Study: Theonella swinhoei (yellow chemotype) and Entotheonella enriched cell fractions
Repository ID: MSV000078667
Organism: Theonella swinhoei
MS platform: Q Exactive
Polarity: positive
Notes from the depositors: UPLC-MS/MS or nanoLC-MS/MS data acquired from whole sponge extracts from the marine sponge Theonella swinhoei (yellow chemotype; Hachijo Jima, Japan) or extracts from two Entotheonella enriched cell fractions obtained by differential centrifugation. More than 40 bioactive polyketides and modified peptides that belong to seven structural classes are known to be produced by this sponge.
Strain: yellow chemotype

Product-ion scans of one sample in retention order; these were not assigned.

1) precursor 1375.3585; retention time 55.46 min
383.141 -- 6; 439.203 -- 20; 440.206 -- 9; 474.378 -- 7; 495.266 -- 100; 496.269 -- 52; 497.271 -- 12; 535.297 -- 7; 551.328 -- 71; 552.331 -- 46; 553.334 -- 12; 591.360 -- 9; 607.391 -- 29; 608.394 -- 22; 609.397 -- 6; 647.422 -- 48; 648.425 -- 23; 662.318 -- 12; 663.453 -- 6; 712.606 -- 11; 763.378 -- 37; 764.381 -- 19

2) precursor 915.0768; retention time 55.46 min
283.263 -- 15; 299.061 -- 8; 307.263 -- 8; 383.141 -- 9; 439.203 -- 33; 440.207 -- 10; 495.266 -- 100; 496.269 -- 31; 530.224 -- 8; 551.329 -- 38; 552.331 -- 14; 607.392 -- 8; 647.422 -- 29; 648.426 -- 14; 662.313 -- 10; 663.315 -- 8; 685.435 -- 16; 686.439 -- 8; 690.415 -- 10; 718.380 -- 11; 719.382 -- 13; 735.383 -- 11

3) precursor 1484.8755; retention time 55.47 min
184.073 -- 21; 376.184 -- 5; 439.203 -- 7; 474.162 -- 17; 475.167 -- 4; 495.265 -- 16; 496.269 -- 6; 530.225 -- 4; 551.328 -- 5; 606.255 -- 5; 661.313 -- 4; 662.318 -- 50; 663.317 -- 22; 664.309 -- 4; 685.434 -- 6; 686.439 -- 4; 719.358 -- 29; 720.360 -- 13; 761.382 -- 5; 763.378 -- 100; 764.381 -- 44; 765.384 -- 7

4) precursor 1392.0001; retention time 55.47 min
147.117 -- 4; 184.073 -- 2; 313.273 -- 2; 327.077 -- 4; 383.140 -- 14; 384.144 -- 3; 439.203 -- 49; 440.206 -- 13; 495.265 -- 100; 496.268 -- 33; 497.272 -- 5; 551.328 -- 16; 552.331 -- 7; 647.422 -- 2; 690.413 -- 2; 1191.663 -- 4; 1192.664 -- 3

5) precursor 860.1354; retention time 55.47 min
133.086 -- 5; 157.122 -- 5; 175.133 -- 10; 223.064 -- 7; 225.043 -- 7; 255.232 -- 15; 299.062 -- 7; 309.278 -- 14; 383.141 -- 7; 439.203 -- 26; 440.206 -- 8; 495.266 -- 100; 496.269 -- 33; 497.273 -- 6; 551.329 -- 48; 552.332 -- 17; 607.391 -- 15; 608.395 -- 5; 647.422 -- 19; 648.425 -- 8; 685.435 -- 31; 686.438 -- 13

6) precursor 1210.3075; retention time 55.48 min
184.073 -- 16; 283.263 -- 11; 327.078 -- 12; 383.140 -- 11; 433.276 -- 12; 439.203 -- 33; 495.266 -- 100; 496.269 -- 32; 535.297 -- 17; 551.329 -- 43; 552.332 -- 15; 591.360 -- 15; 607.391 -- 17; 647.422 -- 78; 648.426 -- 36; 682.428 -- 15; 682.929 -- 17; 763.378 -- 17; 1095.723 -- 49; 1096.727 -- 42; 1097.732 -- 25; 1191.665 -- 10

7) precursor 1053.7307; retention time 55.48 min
147.117 -- 3; 149.023 -- 100; 150.027 -- 8; 167.034 -- 8; 383.140 -- 5; 439.203 -- 18; 440.206 -- 5; 495.265 -- 32; 496.269 -- 12; 551.329 -- 4; 647.421 -- 2

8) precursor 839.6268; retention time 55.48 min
117.091 -- 29; 175.133 -- 18; 227.200 -- 25; 311.294 -- 11; 439.203 -- 30; 474.160 -- 10; 495.265 -- 100; 496.269 -- 29; 530.224 -- 16; 551.328 -- 44; 552.332 -- 12; 607.390 -- 13; 647.421 -- 10; 662.319 -- 12; 685.435 -- 16; 686.438 -- 17; 687.441 -- 38; 688.445 -- 14; 718.383 -- 19; 719.385 -- 14; 763.379 -- 16; 764.383 -- 10

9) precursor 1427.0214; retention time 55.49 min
102.128 -- 40; 103.131 -- 3; 125.000 -- 7; 184.073 -- 100; 185.077 -- 9; 186.078 -- 2; 383.140 -- 2; 439.203 -- 7; 495.266 -- 19; 496.269 -- 6; 551.328 -- 7; 719.392 -- 2

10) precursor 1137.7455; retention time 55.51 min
81.070 -- 2; 86.097 -- 4; 89.060 -- 6; 91.058 -- 2; 95.086 -- 3; 113.060 -- 4; 125.000 -- 3; 184.073 -- 27; 259.169 -- 3; 307.109 -- 2; 309.278 -- 3; 313.273 -- 3; 327.077 -- 3; 383.140 -- 14; 384.144 -- 3; 439.203 -- 52; 440.206 -- 14; 495.265 -- 100; 496.269 -- 33; 497.271 -- 4; 551.328 -- 15; 552.331 -- 6

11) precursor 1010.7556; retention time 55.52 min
81.070 -- 3; 87.045 -- 4; 89.060 -- 10; 91.058 -- 5; 95.086 -- 3; 107.050 -- 6; 113.060 -- 7; 133.086 -- 3; 163.112 -- 7; 167.056 -- 4; 225.043 -- 4; 299.061 -- 4; 383.140 -- 8; 439.203 -- 37; 440.206 -- 11; 495.266 -- 100; 496.269 -- 36; 497.272 -- 7; 551.328 -- 26; 552.331 -- 11; 607.390 -- 3; 685.435 -- 6

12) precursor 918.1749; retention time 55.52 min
133.086 -- 7; 184.073 -- 5; 225.043 -- 6; 239.148 -- 6; 283.263 -- 7; 299.061 -- 7; 307.263 -- 5; 383.140 -- 7; 439.203 -- 29; 440.206 -- 8; 495.266 -- 100; 496.269 -- 33; 497.272 -- 5; 551.329 -- 39; 552.332 -- 14; 607.391 -- 9; 647.423 -- 17; 648.427 -- 8; 664.317 -- 5; 685.436 -- 10; 686.440 -- 6; 719.380 -- 5

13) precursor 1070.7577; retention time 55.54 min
383.140 -- 6; 439.203 -- 32; 440.206 -- 8; 495.266 -- 100; 496.269 -- 32; 497.272 -- 4; 551.328 -- 26; 552.332 -- 10; 607.391 -- 3

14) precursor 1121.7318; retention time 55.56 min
83.050 -- 26; 89.060 -- 11; 107.050 -- 61; 113.060 -- 10; 149.060 -- 25; 163.112 -- 81; 184.073 -- 13; 205.122 -- 18; 219.174 -- 15; 383.140 -- 9; 415.175 -- 15; 439.203 -- 36; 440.206 -- 10; 495.266 -- 100; 496.269 -- 34; 551.328 -- 27; 552.332 -- 11; 563.227 -- 63; 564.231 -- 21; 619.290 -- 26; 620.293 -- 10; 675.352 -- 13

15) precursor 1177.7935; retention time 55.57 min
83.050 -- 28; 107.050 -- 57; 149.060 -- 29; 163.112 -- 83; 164.115 -- 8; 203.107 -- 16; 205.122 -- 20; 219.174 -- 31; 259.169 -- 52; 260.173 -- 13; 415.175 -- 20; 439.203 -- 9; 457.185 -- 7; 495.265 -- 19; 496.269 -- 7; 563.227 -- 100; 564.230 -- 34; 619.289 -- 44; 620.292 -- 18; 675.352 -- 25; 676.355 -- 10; 731.414 -- 14

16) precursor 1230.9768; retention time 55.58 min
89.060 -- 4; 95.086 -- 6; 113.060 -- 5; 184.073 -- 11; 252.268 -- 20; 259.169 -- 7; 260.173 -- 4; 264.268 -- 77; 265.272 -- 15; 266.284 -- 25; 267.287 -- 4; 278.284 -- 100; 279.288 -- 19; 282.279 -- 8; 296.295 -- 11; 383.140 -- 5; 439.203 -- 15; 440.207 -- 4; 495.266 -- 33; 496.269 -- 11; 551.329 -- 6; 647.421 -- 4

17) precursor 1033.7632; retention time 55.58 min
87.045 -- 2; 89.060 -- 4; 101.060 -- 3; 111.044 -- 2; 113.060 -- 3; 129.055 -- 3; 147.065 -- 2; 147.117 -- 2; 184.073 -- 5; 327.078 -- 3; 383.140 -- 16; 384.144 -- 5; 439.203 -- 54; 440.206 -- 24; 441.209 -- 4; 495.266 -- 100; 496.269 -- 49; 497.272 -- 10; 551.329 -- 11; 552.332 -- 6; 647.422 -- 6; 648.426 -- 3

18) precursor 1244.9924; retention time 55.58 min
89.060 -- 3; 95.086 -- 4; 109.102 -- 2; 113.060 -- 3; 121.101 -- 2; 184.073 -- 11; 259.169 -- 2; 264.268 -- 7; 266.284 -- 24; 267.288 -- 4; 278.284 -- 100; 279.288 -- 19; 290.284 -- 23; 291.287 -- 6; 292.298 -- 2; 296.294 -- 9; 383.140 -- 3; 439.203 -- 12; 440.206 -- 4; 495.266 -- 26; 496.269 -- 9; 551.329 -- 6

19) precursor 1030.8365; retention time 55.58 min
89.060 -- 3; 113.060 -- 2; 147.117 -- 4; 184.073 -- 2; 191.143 -- 3; 327.078 -- 2; 383.140 -- 13; 384.144 -- 3; 439.203 -- 50; 440.206 -- 14; 495.266 -- 100; 496.269 -- 34; 497.272 -- 4; 535.296 -- 2; 551.328 -- 12; 552.332 -- 5; 647.422 -- 9; 648.426 -- 4; 735.382 -- 4; 736.383 -- 2

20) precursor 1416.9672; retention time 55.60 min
104.107 -- 5; 184.073 -- 19; 327.077 -- 2; 343.332 -- 3; 383.140 -- 6; 439.203 -- 28; 440.206 -- 9; 495.266 -- 100; 496.269 -- 39; 497.269 -- 7; 551.329 -- 39; 552.332 -- 19; 553.335 -- 4; 607.391 -- 9; 608.395 -- 5; 647.423 -- 3; 753.686 -- 12; 754.697 -- 8; 755.695 -- 3

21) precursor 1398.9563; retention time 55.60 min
125.000 -- 7; 184.073 -- 100; 185.077 -- 7; 383.140 -- 5; 439.203 -- 23; 440.206 -- 5; 495.266 -- 71; 496.269 -- 18; 497.272 -- 2; 551.328 -- 22; 552.331 -- 6; 607.391 -- 4

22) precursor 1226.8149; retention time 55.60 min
89.060 -- 6; 107.050 -- 6; 113.060 -- 7; 163.039 -- 10; 163.112 -- 15; 184.073 -- 16; 203.107 -- 23; 219.102 -- 12; 219.174 -- 41; 220.178 -- 7; 259.169 -- 100; 260.173 -- 17; 278.284 -- 9; 415.175 -- 6; 439.203 -- 17; 495.266 -- 37; 496.269 -- 10; 551.328 -- 7; 563.227 -- 23; 564.231 -- 11; 619.290 -- 12; 675.353 -- 7

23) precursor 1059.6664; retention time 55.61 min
147.117 -- 5; 149.023 -- 5; 184.073 -- 7; 299.062 -- 6; 383.141 -- 8; 439.203 -- 30; 440.206 -- 9; 495.266 -- 100; 496.269 -- 36; 497.273 -- 7; 551.329 -- 38; 552.332 -- 16; 607.391 -- 9; 647.423 -- 10; 648.427 -- 5; 664.319 -- 6; 686.438 -- 6; 687.441 -- 6; 689.914 -- 10; 690.415 -- 17; 690.915 -- 11; 691.418 -- 5

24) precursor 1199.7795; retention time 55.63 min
83.050 -- 10; 107.050 -- 12; 149.060 -- 10; 163.112 -- 27; 164.115 -- 11; 184.073 -- 8; 205.122 -- 9; 219.174 -- 100; 220.178 -- 44; 221.181 -- 9; 439.203 -- 11; 495.265 -- 23; 563.227 -- 16; 564.231 -- 28; 565.233 -- 23; 620.293 -- 14; 621.296 -- 13; 676.356 -- 11; 677.359 -- 11; 733.421 -- 10; 921.583 -- 12; 1199.773 -- 26

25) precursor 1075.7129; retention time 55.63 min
89.060 -- 5; 91.058 -- 13; 167.055 -- 5; 285.009 -- 9; 299.062 -- 8; 301.141 -- 5; 359.028 -- 6; 383.141 -- 10; 413.266 -- 12; 439.203 -- 38; 440.206 -- 20; 441.210 -- 8; 495.266 -- 79; 496.269 -- 56; 497.272 -- 28; 498.275 -- 7; 551.329 -- 12; 552.331 -- 11; 553.335 -- 8; 685.435 -- 100; 686.438 -- 46; 687.441 -- 7

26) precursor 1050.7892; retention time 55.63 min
89.060 -- 3; 113.060 -- 3; 147.117 -- 5; 149.023 -- 3; 383.140 -- 6; 439.203 -- 31; 440.206 -- 10; 495.266 -- 100; 496.269 -- 34; 497.272 -- 4; 551.328 -- 27; 552.332 -- 10; 607.391 -- 4; 647.422 -- 3

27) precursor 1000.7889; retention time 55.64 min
73.048 -- 5; 87.045 -- 3; 89.060 -- 8; 91.058 -- 17; 113.060 -- 7; 167.056 -- 5; 184.073 -- 3; 219.174 -- 3; 225.043 -- 6; 285.009 -- 9; 299.062 -- 9; 300.062 -- 3; 359.028 -- 5; 383.140 -- 13; 384.144 -- 3; 439.203 -- 52; 440.206 -- 14; 495.266 -- 100; 496.269 -- 31; 497.272 -- 4; 551.329 -- 13; 552.332 -- 5

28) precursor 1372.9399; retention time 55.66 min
184.073 -- 14; 219.174 -- 4; 236.149 -- 15; 383.140 -- 6; 439.203 -- 26; 440.206 -- 7; 442.353 -- 3; 456.368 -- 5; 460.363 -- 7; 470.383 -- 3; 474.379 -- 9; 486.379 -- 5; 488.395 -- 7; 495.266 -- 100; 496.269 -- 33; 497.272 -- 6; 551.329 -- 41; 552.332 -- 15; 607.391 -- 8; 608.393 -- 4; 710.590 -- 4; 712.608 -- 9

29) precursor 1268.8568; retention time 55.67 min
89.060 -- 10; 107.050 -- 21; 113.060 -- 12; 149.060 -- 13; 163.112 -- 38; 184.073 -- 27; 205.122 -- 14; 219.174 -- 55; 259.169 -- 24; 415.175 -- 17; 439.203 -- 16; 495.265 -- 37; 496.268 -- 11; 551.328 -- 9; 563.227 -- 100; 564.231 -- 34; 619.290 -- 51; 620.293 -- 20; 675.352 -- 32; 676.355 -- 14; 731.415 -- 24; 732.418 -- 10

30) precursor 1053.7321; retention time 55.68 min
149.023 -- 100; 150.027 -- 8; 167.034 -- 7; 383.140 -- 5; 439.203 -- 19; 440.206 -- 6; 495.266 -- 35; 496.269 -- 15; 497.272 -- 3; 551.328 -- 4; 552.331 -- 3

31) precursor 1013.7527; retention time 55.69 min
163.112 -- 10; 184.073 -- 10; 219.174 -- 18; 225.043 -- 11; 299.062 -- 14; 359.029 -- 8; 439.203 -- 23; 440.206 -- 8; 495.266 -- 88; 496.269 -- 38; 497.273 -- 10; 551.329 -- 39; 552.332 -- 24; 553.335 -- 6; 564.232 -- 11; 565.233 -- 10; 607.392 -- 8; 608.396 -- 6; 682.427 -- 8; 682.929 -- 9; 685.435 -- 100; 686.439 -- 29

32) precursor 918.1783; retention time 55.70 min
133.086 -- 16; 149.023 -- 17; 175.133 -- 10; 184.073 -- 10; 219.174 -- 11; 225.043 -- 15; 285.010 -- 9; 299.061 -- 16; 307.263 -- 11; 355.070 -- 9; 359.028 -- 11; 415.175 -- 18; 439.203 -- 28; 440.207 -- 8; 471.238 -- 13; 495.266 -- 100; 496.269 -- 32; 527.301 -- 12; 551.329 -- 38; 552.332 -- 15; 607.391 -- 9; 647.423 -- 9

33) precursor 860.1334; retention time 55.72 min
133.086 -- 19; 149.023 -- 25; 157.122 -- 16; 175.133 -- 30; 184.073 -- 20; 219.174 -- 22; 223.063 -- 25; 225.043 -- 28; 255.232 -- 21; 299.061 -- 33; 307.263 -- 17; 309.279 -- 19; 359.028 -- 16; 415.175 -- 16; 439.203 -- 24; 495.266 -- 100; 496.270 -- 30; 551.329 -- 51; 552.332 -- 20; 607.391 -- 15; 685.435 -- 47; 686.439 -- 15

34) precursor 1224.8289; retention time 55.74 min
107.050 -- 12; 149.060 -- 10; 163.039 -- 9; 163.112 -- 26; 184.073 -- 8; 203.107 -- 23; 205.122 -- 9; 219.102 -- 12; 219.174 -- 67; 220.178 -- 7; 259.169 -- 100; 415.175 -- 13; 471.238 -- 6; 495.265 -- 11; 563.227 -- 62; 564.231 -- 20; 619.290 -- 30; 620.293 -- 11; 675.352 -- 22; 676.356 -- 9; 731.414 -- 15; 732.418 -- 7

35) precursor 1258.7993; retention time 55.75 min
89.060 -- 4; 107.050 -- 3; 113.060 -- 6; 163.039 -- 7; 163.112 -- 7; 184.073 -- 11; 188.083 -- 4; 203.107 -- 25; 204.110 -- 3; 219.102 -- 8; 219.174 -- 25; 220.178 -- 5; 259.169 -- 100; 260.172 -- 18; 278.284 -- 7; 290.284 -- 4; 299.061 -- 3; 439.203 -- 5; 495.266 -- 13; 496.269 -- 4; 563.227 -- 5; 564.231 -- 5

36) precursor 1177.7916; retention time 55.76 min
83.050 -- 28; 107.050 -- 54; 149.060 -- 27; 159.080 -- 6; 163.112 -- 79; 164.115 -- 9; 203.107 -- 11; 205.122 -- 19; 219.174 -- 30; 259.169 -- 34; 260.172 -- 9; 415.175 -- 20; 457.186 -- 6; 471.238 -- 7; 563.227 -- 100; 564.231 -- 35; 619.290 -- 44; 620.293 -- 17; 675.352 -- 26; 676.355 -- 12; 731.415 -- 15; 732.418 -- 7

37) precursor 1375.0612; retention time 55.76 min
113.060 -- 11; 144.102 -- 16; 184.073 -- 26; 219.174 -- 22; 236.149 -- 90; 259.169 -- 17; 439.203 -- 30; 440.206 -- 10; 442.352 -- 16; 456.368 -- 24; 460.363 -- 27; 470.383 -- 22; 474.378 -- 51; 475.382 -- 13; 488.394 -- 56; 489.398 -- 14; 495.265 -- 100; 496.269 -- 41; 551.329 -- 37; 552.332 -- 17; 712.607 -- 50; 713.611 -- 23

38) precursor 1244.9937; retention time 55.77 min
89.060 -- 4; 95.086 -- 4; 113.060 -- 4; 121.102 -- 3; 184.073 -- 8; 203.107 -- 3; 219.174 -- 12; 259.169 -- 10; 264.268 -- 9; 266.284 -- 23; 267.287 -- 4; 278.284 -- 100; 279.288 -- 19; 290.284 -- 32; 291.287 -- 8; 292.299 -- 3; 296.294 -- 9; 308.295 -- 3; 439.203 -- 7; 495.266 -- 18; 496.269 -- 7; 551.330 -- 5

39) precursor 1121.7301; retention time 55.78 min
83.050 -- 35; 107.050 -- 77; 149.060 -- 33; 159.080 -- 8; 163.112 -- 100; 164.115 -- 11; 205.122 -- 21; 219.174 -- 17; 231.102 -- 5; 415.175 -- 18; 457.185 -- 6; 471.238 -- 5; 495.266 -- 6; 513.248 -- 5; 563.227 -- 82; 564.231 -- 29; 619.290 -- 35; 620.293 -- 14; 675.353 -- 18; 676.357 -- 7; 731.414 -- 10; 732.417 -- 5

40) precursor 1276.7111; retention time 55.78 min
89.060 -- 15; 113.060 -- 21; 184.073 -- 35; 203.107 -- 13; 219.174 -- 100; 220.178 -- 9; 259.169 -- 44; 260.173 -- 11; 331.097 -- 9; 333.114 -- 11; 335.094 -- 9; 351.125 -- 39; 433.168 -- 9; 439.203 -- 16; 495.268 -- 40; 496.271 -- 15; 501.349 -- 11; 549.266 -- 14; 551.283 -- 10; 569.292 -- 18; 994.565 -- 11; 995.561 -- 13

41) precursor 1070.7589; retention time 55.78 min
149.023 -- 3; 383.140 -- 6; 439.203 -- 31; 440.206 -- 9; 495.266 -- 100; 496.269 -- 31; 497.271 -- 4; 551.328 -- 26; 552.331 -- 10; 607.391 -- 3

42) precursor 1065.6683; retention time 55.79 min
83.050 -- 32; 89.060 -- 6; 107.050 -- 84; 108.053 -- 5; 113.060 -- 6; 149.060 -- 30; 159.081 -- 8; 163.112 -- 100; 164.115 -- 12; 205.122 -- 18; 219.174 -- 12; 283.263 -- 6; 415.175 -- 14; 457.185 -- 7; 495.266 -- 11; 513.248 -- 5; 563.227 -- 50; 564.231 -- 17; 619.290 -- 19; 620.294 -- 7; 675.353 -- 8; 731.414 -- 5

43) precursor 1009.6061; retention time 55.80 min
83.050 -- 29; 89.060 -- 8; 91.058 -- 4; 107.050 -- 84; 108.053 -- 5; 113.060 -- 7; 149.060 -- 28; 159.080 -- 7; 163.112 -- 100; 164.115 -- 11; 201.091 -- 4; 205.122 -- 16; 219.174 -- 10; 415.175 -- 10; 439.203 -- 10; 457.185 -- 6; 495.265 -- 32; 496.269 -- 10; 551.328 -- 9; 563.227 -- 24; 564.230 -- 10; 619.289 -- 9

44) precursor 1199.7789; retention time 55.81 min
83.050 -- 10; 107.050 -- 12; 149.060 -- 9; 163.112 -- 26; 164.115 -- 11; 205.122 -- 9; 219.174 -- 100; 220.178 -- 45; 221.181 -- 10; 563.227 -- 17; 564.231 -- 30; 565.233 -- 25; 566.236 -- 9; 620.293 -- 15; 621.296 -- 15; 676.355 -- 12; 677.359 -- 11; 732.417 -- 8; 733.421 -- 10; 921.584 -- 12; 922.588 -- 8; 1199.773 -- 29

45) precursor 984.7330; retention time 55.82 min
167.056 -- 14; 184.073 -- 19; 219.174 -- 91; 220.178 -- 15; 225.043 -- 28; 237.010 -- 16; 259.169 -- 20; 285.009 -- 30; 299.062 -- 45; 300.062 -- 16; 355.070 -- 23; 359.028 -- 33; 360.029 -- 14; 361.026 -- 12; 409.024 -- 20; 439.203 -- 29; 495.266 -- 100; 496.270 -- 23; 551.329 -- 44; 552.335 -- 12; 607.391 -- 13; 685.434 -- 13

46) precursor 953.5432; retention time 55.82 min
83.050 -- 27; 87.045 -- 4; 89.060 -- 7; 91.058 -- 3; 107.050 -- 91; 108.053 -- 6; 113.060 -- 5; 115.076 -- 3; 117.091 -- 3; 121.065 -- 4; 149.060 -- 27; 159.080 -- 6; 163.112 -- 100; 164.115 -- 12; 201.091 -- 3; 205.122 -- 14; 415.174 -- 6; 457.185 -- 4; 495.266 -- 4; 563.227 -- 13; 564.231 -- 4; 619.291 -- 4

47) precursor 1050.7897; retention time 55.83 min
89.060 -- 5; 113.060 -- 4; 149.023 -- 3; 184.073 -- 2; 283.263 -- 5; 309.279 -- 3; 383.140 -- 6; 439.203 -- 32; 440.206 -- 10; 495.266 -- 100; 496.269 -- 36; 497.272 -- 5; 551.328 -- 26; 552.332 -- 11; 607.391 -- 4

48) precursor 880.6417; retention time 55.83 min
133.086 -- 6; 149.023 -- 5; 175.133 -- 6; 184.073 -- 7; 225.042 -- 6; 299.062 -- 8; 359.028 -- 6; 439.204 -- 6; 474.161 -- 8; 495.266 -- 21; 496.269 -- 6; 530.224 -- 7; 551.328 -- 8; 662.318 -- 29; 663.312 -- 11; 718.383 -- 6; 719.360 -- 24; 720.362 -- 7; 734.379 -- 6; 735.384 -- 7; 763.378 -- 100; 764.381 -- 34

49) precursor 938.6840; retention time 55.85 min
133.086 -- 29; 149.023 -- 23; 167.055 -- 18; 175.133 -- 16; 184.074 -- 26; 219.174 -- 52; 225.043 -- 39; 239.094 -- 14; 285.010 -- 21; 299.062 -- 45; 307.263 -- 22; 355.069 -- 17; 359.028 -- 25; 439.203 -- 26; 495.266 -- 100; 496.269 -- 35; 551.330 -- 46; 552.334 -- 16; 594.582 -- 16; 607.390 -- 14; 735.385 -- 28; 763.377 -- 16

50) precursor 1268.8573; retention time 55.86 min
89.060 -- 7; 107.050 -- 19; 113.060 -- 10; 149.060 -- 15; 163.112 -- 36; 184.073 -- 14; 203.107 -- 8; 205.122 -- 12; 219.174 -- 49; 220.178 -- 7; 259.169 -- 24; 415.175 -- 16; 471.237 -- 7; 495.266 -- 14; 563.227 -- 100; 564.231 -- 32; 619.290 -- 48; 620.294 -- 18; 675.352 -- 34; 676.356 -- 14; 731.415 -- 24; 732.418 -- 11

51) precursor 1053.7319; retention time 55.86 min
149.023 -- 100; 150.027 -- 8; 167.034 -- 8; 383.140 -- 5; 439.203 -- 19; 440.206 -- 6; 495.266 -- 36; 496.269 -- 16; 497.272 -- 3; 551.328 -- 5; 552.332 -- 3; 685.434 -- 2

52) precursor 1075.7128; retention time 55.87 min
89.060 -- 7; 91.058 -- 23; 167.055 -- 8; 225.043 -- 7; 285.009 -- 12; 299.061 -- 12; 309.278 -- 6; 359.028 -- 9; 413.266 -- 13; 439.203 -- 24; 440.206 -- 16; 441.209 -- 7; 495.265 -- 52; 496.269 -- 43; 497.272 -- 27; 498.275 -- 7; 551.328 -- 9; 552.332 -- 9; 553.335 -- 7; 685.434 -- 100; 686.438 -- 45; 687.440 -- 7

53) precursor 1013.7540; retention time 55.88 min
149.024 -- 9; 163.112 -- 14; 167.055 -- 9; 175.133 -- 8; 184.073 -- 19; 219.174 -- 22; 225.043 -- 20; 239.094 -- 8; 285.010 -- 12; 299.062 -- 22; 355.070 -- 8; 359.028 -- 15; 439.203 -- 19; 495.266 -- 75; 496.269 -- 35; 551.329 -- 30; 552.333 -- 20; 564.232 -- 12; 565.234 -- 12; 607.391 -- 8; 685.434 -- 100; 686.438 -- 25

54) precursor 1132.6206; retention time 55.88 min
184.073 -- 35; 203.107 -- 20; 212.103 -- 53; 219.174 -- 28; 225.043 -- 23; 243.109 -- 18; 258.108 -- 47; 259.091 -- 28; 259.169 -- 100; 285.009 -- 22; 299.062 -- 34; 316.166 -- 18; 340.161 -- 28; 355.070 -- 19; 359.028 -- 30; 439.201 -- 24; 487.215 -- 36; 495.266 -- 96; 496.270 -- 33; 551.329 -- 57; 552.332 -- 21; 607.392 -- 19

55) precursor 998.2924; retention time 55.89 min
167.056 -- 4; 184.073 -- 3; 219.174 -- 4; 225.043 -- 7; 285.009 -- 12; 286.010 -- 4; 299.061 -- 15; 300.062 -- 5; 355.070 -- 10; 356.070 -- 4; 359.028 -- 14; 360.029 -- 6; 361.026 -- 4; 383.140 -- 5; 439.203 -- 26; 440.206 -- 7; 495.266 -- 100; 496.269 -- 32; 497.272 -- 4; 551.329 -- 33; 552.332 -- 12; 607.392 -- 5

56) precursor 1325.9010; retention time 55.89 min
327.077 -- 3; 383.140 -- 14; 384.143 -- 3; 439.203 -- 50; 440.206 -- 12; 495.266 -- 100; 496.269 -- 28; 497.272 -- 3; 551.328 -- 13; 552.332 -- 5

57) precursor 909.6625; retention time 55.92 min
133.086 -- 17; 167.056 -- 28; 184.073 -- 17; 223.063 -- 19; 225.043 -- 40; 285.009 -- 84; 286.010 -- 24; 299.061 -- 100; 300.062 -- 27; 301.060 -- 19; 355.070 -- 70; 356.070 -- 27; 357.068 -- 18; 359.028 -- 82; 360.029 -- 34; 361.026 -- 23; 439.203 -- 20; 495.266 -- 81; 496.269 -- 27; 551.329 -- 42; 791.410 -- 51; 792.412 -- 26

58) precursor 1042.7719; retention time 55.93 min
167.055 -- 16; 184.073 -- 20; 225.043 -- 25; 239.094 -- 14; 283.263 -- 17; 285.009 -- 28; 286.009 -- 12; 299.061 -- 42; 300.062 -- 16; 301.059 -- 13; 355.070 -- 19; 356.070 -- 10; 359.028 -- 32; 360.028 -- 15; 361.026 -- 13; 439.203 -- 13; 495.265 -- 51; 496.269 -- 20; 551.329 -- 21; 552.331 -- 12; 685.434 -- 100; 686.437 -- 43

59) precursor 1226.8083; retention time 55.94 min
89.060 -- 4; 107.050 -- 5; 113.060 -- 4; 149.060 -- 4; 163.039 -- 10; 163.112 -- 12; 184.073 -- 7; 203.107 -- 23; 217.159 -- 4; 219.102 -- 13; 219.174 -- 35; 220.178 -- 6; 259.169 -- 100; 260.172 -- 17; 415.174 -- 6; 495.266 -- 7; 563.227 -- 19; 564.231 -- 9; 619.290 -- 9; 620.294 -- 4; 675.352 -- 6; 731.414 -- 4

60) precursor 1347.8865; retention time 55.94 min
167.055 -- 6; 184.073 -- 14; 225.043 -- 5; 239.095 -- 6; 259.169 -- 9; 359.028 -- 15; 360.028 -- 5; 383.140 -- 8; 384.143 -- 6; 439.203 -- 30; 440.206 -- 31; 441.209 -- 12; 495.266 -- 78; 496.269 -- 94; 497.272 -- 49; 498.274 -- 11; 551.328 -- 19; 552.331 -- 29; 553.334 -- 17; 685.434 -- 100; 686.438 -- 42; 687.438 -- 6

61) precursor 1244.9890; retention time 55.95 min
89.060 -- 3; 95.086 -- 4; 97.102 -- 2; 109.102 -- 3; 113.060 -- 4; 121.101 -- 2; 184.073 -- 8; 219.174 -- 4; 259.169 -- 4; 264.268 -- 4; 266.284 -- 26; 267.287 -- 4; 278.284 -- 100; 279.287 -- 17; 290.284 -- 7; 291.287 -- 2; 292.299 -- 5; 296.294 -- 10; 439.203 -- 4; 495.265 -- 12; 496.269 -- 4; 551.328 -- 3

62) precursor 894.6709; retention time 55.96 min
225.043 -- 58; 239.094 -- 29; 285.010 -- 60; 299.062 -- 87; 300.062 -- 36; 301.059 -- 31; 307.263 -- 31; 355.070 -- 66; 356.071 -- 36; 359.028 -- 79; 360.029 -- 42; 361.026 -- 47; 439.203 -- 28; 495.266 -- 100; 496.269 -- 34; 530.225 -- 49; 551.329 -- 63; 563.228 -- 77; 619.291 -- 34; 718.382 -- 47; 735.383 -- 29; 777.394 -- 44

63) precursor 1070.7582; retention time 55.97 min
149.023 -- 3; 383.140 -- 6; 439.203 -- 31; 440.206 -- 9; 495.266 -- 100; 496.269 -- 32; 497.272 -- 4; 551.328 -- 26; 552.332 -- 9; 607.391 -- 3
